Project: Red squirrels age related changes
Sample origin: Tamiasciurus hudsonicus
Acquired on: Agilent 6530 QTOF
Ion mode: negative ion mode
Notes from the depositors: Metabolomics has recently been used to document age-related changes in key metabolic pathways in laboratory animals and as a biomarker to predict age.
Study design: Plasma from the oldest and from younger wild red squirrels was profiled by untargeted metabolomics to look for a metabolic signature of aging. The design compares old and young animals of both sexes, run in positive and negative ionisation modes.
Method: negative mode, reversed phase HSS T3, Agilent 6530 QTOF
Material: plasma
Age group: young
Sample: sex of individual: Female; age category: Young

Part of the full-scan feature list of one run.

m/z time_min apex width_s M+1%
982.606 22.88 1.8e3 2 83
628.398 22.88 1.8e3 4 59
383.104 22.88 1.8e3 4 -
409.167 22.88 1.7e3 4 -
701.595 22.88 1.7e3 4 56
434.136 22.88 1.6e3 3 -
943.677 22.88 1.6e3 3 -
681.391 22.88 1.5e3 3 -
573.164 22.88 1.5e3 3 -
449.168 22.88 1.4e3 4 -
632.389 22.88 1.3e3 3 -
502.178 22.88 1.2e3 3 -
642.411 22.88 1.2e3 4 -
155.865 22.88 1.2e3 5 -
382.180 22.88 1.1e3 2 -
475.298 22.88 1.0e3 10 -
131.047 22.88 1.0e3 28 -
731.418 22.88 1.0e3 3 -
110.975 22.88 8.9e2 6 -
397.233 22.89 3.1e3 4 -
495.369 22.89 3.1e3 3 32
703.557 22.89 2.9e3 2 -
591.411 22.89 2.9e3 3 -
624.434 22.89 2.4e3 4 56
485.293 22.89 2.4e3 2 -
846.516 22.89 2.3e3 18 -
337.153 22.89 2.1e3 13 -
373.236 22.89 2.0e3 3 -
179.056 22.89 2.0e3 38 -
644.401 22.89 1.7e3 4 -
726.404 22.89 1.7e3 3 66
836.534 22.89 1.3e3 4 -
102.933 22.89 1.3e3 7 -
215.032 22.89 1.2e3 17 -
833.534 22.89 1.1e3 6 -
617.393 22.89 1.1e3 4 -
102.954 22.89 1.0e3 7 -
816.494 22.89 9.4e2 7 -
854.527 22.89 9.2e2 8 -
732.444 22.90 3.3e3 13 50
828.506 22.90 2.4e3 8 56
370.182 22.90 2.3e3 5 -
453.179 22.90 1.8e3 5 -
581.363 22.90 1.6e3 10 -
712.441 22.90 1.5e3 2 67
600.366 22.90 9.6e2 4 -
813.503 22.90 7.9e2 3 -
835.551 22.91 3.6e3 3 -
864.544 22.91 2.1e3 8 -
903.558 22.91 1.5e3 5 -
583.359 22.91 1.1e3 7 -
788.513 22.91 1.1e3 2 -
769.416 22.91 9.8e2 3 -
912.566 22.91 8.9e2 5 -
784.447 22.91 8.9e2 2 -
393.137 22.92 3.4e3 6 -
607.387 22.92 3.3e3 4 52
966.554 22.92 2.0e3 4 51
559.172 22.92 1.7e3 3 -
810.496 22.92 1.6e3 9 65
305.179 22.92 1.2e3 15 -
445.205 22.92 1.0e3 10 -
449.310 22.92 9.6e2 5 -
941.542 22.92 9.6e2 3 -
916.555 22.93 3.8e3 4 53
892.583 22.93 3.2e3 5 -
920.573 22.93 3.1e3 17 45
792.536 22.93 3.1e3 4 46
734.460 22.93 3.0e3 3 50
908.543 22.93 2.1e3 32 -
938.556 22.93 2.0e3 4 -
573.176 22.93 1.7e3 3 -
407.317 22.93 1.7e3 3 -
414.200 22.93 1.6e3 3 -
964.570 22.93 1.6e3 4 -
954.541 22.93 1.5e3 20 -
952.554 22.93 1.4e3 3 -
173.958 22.93 1.2e3 3 -
742.455 22.93 1.1e3 5 -
347.222 22.93 1.1e3 2 -
525.377 22.93 1.0e3 5 -
909.559 22.93 9.9e2 7 -
830.519 22.93 3.4e3 7 65
902.556 22.93 3.3e3 7 -
898.561 22.93 2.5e3 5 -
888.555 22.93 2.4e3 19 -
599.356 22.93 2.4e3 10 -
384.256 22.93 1.9e3 4 -
910.559 22.93 1.5e3 4 56
914.541 22.93 1.5e3 16 -
820.532 22.93 1.5e3 3 -
899.550 22.93 1.4e3 15 -
362.943 22.93 1.4e3 3 -
942.546 22.93 1.3e3 12 -
958.542 22.93 9.8e2 3 -
740.509 22.93 8.3e2 4 -
559.469 22.94 2.4e3 2 -
599.183 22.94 1.9e3 4 -
884.552 22.94 1.7e3 6 -
620.411 22.94 1.2e3 4 -
